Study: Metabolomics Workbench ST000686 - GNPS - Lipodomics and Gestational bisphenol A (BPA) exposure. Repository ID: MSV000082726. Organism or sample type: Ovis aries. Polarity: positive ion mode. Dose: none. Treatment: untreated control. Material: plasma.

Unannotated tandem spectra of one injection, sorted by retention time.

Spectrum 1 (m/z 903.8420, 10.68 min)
| m/z | rel. int. |
|---|---|
| 601.519 | 20 |
| 602.522 | 44 |
| 603.535 | 54 |
| 604.539 | 100 |
| 605.551 | 19 |
| 606.554 | 38 |
| 608.569 | 3 |
| 885.881 | 4 |
| 886.795 | 10 |

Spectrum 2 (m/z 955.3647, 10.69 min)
| m/z | rel. int. |
|---|---|
| 603.526 | 1 |
| 605.552 | 2 |
| 606.555 | 1 |
| 607.566 | 1 |
| 610.580 | 1 |
| 626.524 | 1 |
| 632.572 | 1 |
| 633.583 | 3 |
| 635.586 | 1 |
| 636.597 | 1 |
| 645.953 | 1 |
| 653.547 | 2 |
| 654.551 | 3 |
| 655.567 | 2 |
| 656.566 | 4 |
| 895.767 | 1 |
| 897.772 | 1 |
| 897.804 | 1 |
| 938.818 | 5 |
| 945.792 | 3 |
| 945.818 | 1 |
| 955.364 | 100 |

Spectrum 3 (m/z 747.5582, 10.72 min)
| m/z | rel. int. |
|---|---|
| 135.116 | 2 |
| 147.116 | 1 |
| 161.133 | 2 |
| 175.148 | 1 |
| 243.209 | 1 |
| 257.230 | 2 |
| 259.239 | 1 |
| 287.257 | 1 |
| 319.193 | 26 |
| 337.206 | 6 |
| 369.350 | 32 |
| 379.215 | 10 |
| 745.141 | 2 |
| 747.559 | 100 |

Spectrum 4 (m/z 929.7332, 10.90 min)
| m/z | rel. int. |
|---|---|
| 253.252 | 1 |
| 579.531 | 14 |
| 871.772 | 32 |
| 929.728 | 100 |

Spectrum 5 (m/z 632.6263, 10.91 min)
| m/z | rel. int. |
|---|---|
| 252.269 | 4 |
| 264.268 | 44 |
| 282.279 | 6 |
| 368.389 | 2 |
| 602.620 | 2 |
| 614.622 | 9 |
| 632.633 | 100 |

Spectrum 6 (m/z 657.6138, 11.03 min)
| m/z | rel. int. |
|---|---|
| 135.116 | 1 |
| 147.117 | 2 |
| 161.132 | 2 |
| 175.148 | 1 |
| 233.225 | 1 |
| 243.211 | 1 |
| 257.226 | 1 |
| 259.242 | 1 |
| 288.272 | 1 |
| 289.271 | 17 |
| 369.351 | 19 |
| 370.355 | 14 |
| 657.614 | 100 |

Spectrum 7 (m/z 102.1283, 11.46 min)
| m/z | rel. int. |
|---|---|
| 57.074 | 2 |
| 58.068 | 32 |
| 60.048 | 54 |
| 60.084 | 41 |
| 72.082 | 5 |
| 74.098 | 16 |
| 102.130 | 100 |

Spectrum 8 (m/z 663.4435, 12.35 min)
| m/z | rel. int. |
|---|---|
| 383.140 | 2 |
| 439.204 | 8 |
| 495.266 | 30 |
| 525.896 | 4 |
| 526.895 | 5 |
| 543.918 | 3 |
| 551.327 | 25 |
| 603.984 | 2 |
| 607.390 | 30 |
| 663.453 | 100 |
